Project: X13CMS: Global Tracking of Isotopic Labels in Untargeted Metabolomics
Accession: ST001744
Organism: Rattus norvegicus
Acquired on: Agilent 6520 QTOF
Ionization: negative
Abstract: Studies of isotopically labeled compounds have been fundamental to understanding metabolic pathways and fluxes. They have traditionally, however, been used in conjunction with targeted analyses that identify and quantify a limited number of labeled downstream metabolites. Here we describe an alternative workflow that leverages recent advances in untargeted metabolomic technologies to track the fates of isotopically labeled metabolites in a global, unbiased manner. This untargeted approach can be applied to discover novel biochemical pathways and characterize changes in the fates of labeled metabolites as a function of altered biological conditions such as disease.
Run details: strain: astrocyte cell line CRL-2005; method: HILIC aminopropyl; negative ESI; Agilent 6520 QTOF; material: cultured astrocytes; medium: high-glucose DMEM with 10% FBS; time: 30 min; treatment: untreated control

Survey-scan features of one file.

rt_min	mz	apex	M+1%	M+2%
14.40	848.407	2.6e3	-	-
14.40	861.474	2.6e3	-	-
14.40	1129.311	2.5e3	93	-
14.40	1079.296	2.5e3	-	-
14.40	1138.254	2.4e3	-	-
14.41	736.460	1.2e4	67	72
14.41	790.435	1.0e4	-	-
14.41	616.550	9.7e3	-	-
14.41	793.446	9.3e3	-	-
14.41	734.464	8.4e3	-	-
14.41	795.432	7.8e3	-	-
14.41	708.480	7.2e3	71	43
14.41	735.462	7.0e3	-	-
14.41	800.410	6.7e3	-	-
14.41	705.489	5.7e3	-	-
14.41	675.512	4.9e3	-	-
14.41	966.314	4.1e3	65	-
14.41	740.455	4.0e3	-	-
14.41	183.962	3.8e3	-	-
14.41	704.494	3.5e3	-	-
14.41	591.658	3.4e3	-	-
14.41	297.882	3.3e3	-	-
14.41	908.350	3.3e3	87	-
14.41	357.837	3.2e3	-	-
14.41	821.416	3.0e3	68	-
14.41	1080.283	2.8e3	-	-
14.41	355.840	2.7e3	-	-
14.41	887.445	2.4e3	-	-
14.41	863.491	2.4e3	-	-
14.43	852.379	8.1e3	62	92
14.43	970.293	7.4e3	43	72
14.43	824.401	6.9e3	75	-
14.43	968.301	6.8e3	-	-
14.43	1028.251	6.5e3	-	-
14.43	766.440	6.4e3	-	-
14.43	823.404	6.1e3	-	-
14.43	765.442	5.6e3	-	-
14.43	910.339	5.5e3	74	103
14.43	73.030	5.5e3	-	-
14.43	1030.249	5.2e3	-	-
14.43	850.387	5.1e3	-	-
14.43	856.374	5.1e3	-	-
14.43	822.410	4.8e3	-	-
14.43	851.387	4.7e3	-	-
14.43	882.365	4.7e3	-	-
14.43	1026.257	4.7e3	-	-
14.43	764.442	4.6e3	-	-
14.43	768.435	4.1e3	-	-
14.43	914.332	4.0e3	-	-
14.43	763.447	3.5e3	-	-
14.43	1032.248	3.3e3	-	-
14.43	974.285	3.1e3	-	-
14.43	1024.264	3.0e3	-	-
14.43	965.336	3.0e3	71	-
14.43	1085.229	2.9e3	-	-
14.44	348.806	6.5e3	-	-
14.44	408.760	5.1e3	-	-
14.44	1086.220	3.7e3	-	-
14.44	1144.178	3.7e3	78	91
14.44	1088.211	3.4e3	-	-
14.44	470.713	3.2e3	-	-
14.46	350.802	1.1e4	-	-
14.46	606.681	6.4e3	-	-
14.46	492.760	6.3e3	-	-
14.46	352.799	6.0e3	-	-
14.46	466.719	5.6e3	-	-
14.46	584.633	5.5e3	-	-
14.46	468.716	5.0e3	-	-
14.46	236.883	4.7e3	-	-
14.46	582.636	4.2e3	-	-
14.46	524.677	4.0e3	-	-
14.46	526.673	4.0e3	-	-
14.46	302.872	3.9e3	-	-
14.46	278.829	3.2e3	-	-
14.46	410.759	3.2e3	-	-
14.46	528.670	2.9e3	-	-
14.46	274.124	2.8e3	-	-
14.46	406.764	2.7e3	-	-
14.46	464.723	2.6e3	-	-
14.46	616.710	2.3e3	-	-
14.47	372.849	1.1e4	-	-
14.47	174.930	1.0e4	-	-
14.47	514.807	9.8e3	-	-
14.47	630.723	8.0e3	-	-
14.47	176.927	7.6e3	-	-
14.47	490.762	7.5e3	-	-
14.47	376.843	7.5e3	-	-
14.47	104.954	7.1e3	-	-
14.47	632.721	7.1e3	-	-
14.47	148.979	7.0e3	-	-
14.47	608.676	7.0e3	-	-
14.47	432.805	6.8e3	-	-
14.47	189.970	5.2e3	-	-
14.47	610.675	5.0e3	-	-
14.47	488.766	4.9e3	-	-
14.47	634.718	4.7e3	-	-
14.47	434.801	4.5e3	-	-
14.47	550.718	4.4e3	-	-
14.47	548.721	4.4e3	-	-
14.47	300.876	4.0e3	-	-
14.47	430.807	4.0e3	-	-
14.47	273.628	3.7e3	-	-
14.47	692.675	3.5e3	-	-
14.47	628.728	3.4e3	-	-
14.47	242.918	3.1e3	-	-
14.47	494.757	2.9e3	-	-
14.47	384.874	2.8e3	-	-
14.49	456.849	9.8e3	-	-
14.49	654.769	9.3e3	-	-
14.49	454.852	8.6e3	-	-
14.49	656.765	7.2e3	-	-
14.49	516.804	6.3e3	-	-
14.49	512.810	6.0e3	-	-
14.49	572.765	5.5e3	-	-
14.49	598.806	5.2e3	-	-
14.49	712.727	5.1e3	-	-
14.49	458.846	5.0e3	-	-
14.49	652.773	4.9e3	-	-
14.49	574.762	4.7e3	-	-
14.49	302.874	3.5e3	-	-
14.49	90.027	3.3e3	-	-
14.49	157.010	3.1e3	-	-
14.49	576.758	2.5e3	-	-
14.51	318.885	1.0e4	-	-
14.51	92.034	9.5e3	-	-
14.51	596.808	8.2e3	-	-
14.51	269.086	7.2e3	-	-
14.51	201.035	6.3e3	-	-
14.51	738.767	6.1e3	-	-
14.51	275.106	5.4e3	-	-
14.51	594.811	5.3e3	-	-
14.51	658.762	3.9e3	-	-
14.51	570.767	3.7e3	-	-
14.51	716.719	3.0e3	-	-
14.51	126.004	2.9e3	-	-
14.51	524.834	2.6e3	-	-
14.51	382.878	2.4e3	-	-
14.52	536.854	1.0e4	-	-
14.52	214.015	9.1e3	-	-
14.52	44.999	7.4e3	-	-
14.52	676.813	7.1e3	-	-
14.52	680.808	7.1e3	-	-
14.52	736.771	6.9e3	-	-
14.52	400.888	6.8e3	-	-
14.52	540.849	6.2e3	-	-
14.52	324.919	5.5e3	-	-
14.52	482.891	5.2e3	-	-
14.52	245.096	3.7e3	-	-
14.52	167.065	3.5e3	-	-
14.52	79.958	3.4e3	-	-
14.52	326.917	3.3e3	-	-
14.52	198.073	3.1e3	-	-
14.52	490.921	3.0e3	-	-
14.52	408.919	2.9e3	-	-
14.52	546.884	2.9e3	-	-
14.52	679.806	2.7e3	-	-
14.52	600.802	2.4e3	-	-
14.54	620.853	1.1e4	-	-
14.54	196.058	8.8e3	-	-
14.54	618.856	8.0e3	-	-
14.54	253.031	6.2e3	-	-
14.54	762.811	5.8e3	-	-
14.54	622.850	5.7e3	-	-
14.54	406.923	4.8e3	-	-
14.54	260.927	4.1e3	-	-
14.54	172.018	3.9e3	-	-
14.54	271.085	3.7e3	-	-
14.54	471.112	3.4e3	-	-
14.54	268.959	2.5e3	-	-
14.54	548.881	2.4e3	-	-
14.55	700.861	8.8e3	-	-
14.55	266.961	6.7e3	-	-
14.55	564.893	5.6e3	-	-
14.55	758.823	4.6e3	-	-
14.55	488.924	4.4e3	-	-
14.55	654.923	3.6e3	-	-
14.55	630.883	2.9e3	-	-
14.57	784.860	9.5e3	38	54
14.57	342.930	6.4e3	-	-
14.57	570.924	4.0e3	-	-
14.57	155.028	4.0e3	-	-
14.57	350.962	3.3e3	-	-
14.57	734.926	3.2e3	-	-
14.57	596.967	2.8e3	-	-
14.57	572.923	2.7e3	-	-
14.58	348.964	9.6e3	-	-
14.58	430.966	8.3e3	-	-
14.58	866.862	7.0e3	38	50
14.58	676.972	6.0e3	-	-
14.58	728.898	4.8e3	-	-
14.58	506.936	4.3e3	-	-
14.58	810.901	4.0e3	-	-
14.58	652.927	4.0e3	-	-
14.58	514.965	3.7e3	-	-
14.58	360.064	3.6e3	-	-
14.58	432.965	3.1e3	-	-
14.58	320.970	2.7e3	-	-
14.58	374.011	2.5e3	-	-
14.60	119.032	9.5e3	-	-
14.60	209.003	7.7e3	-	-
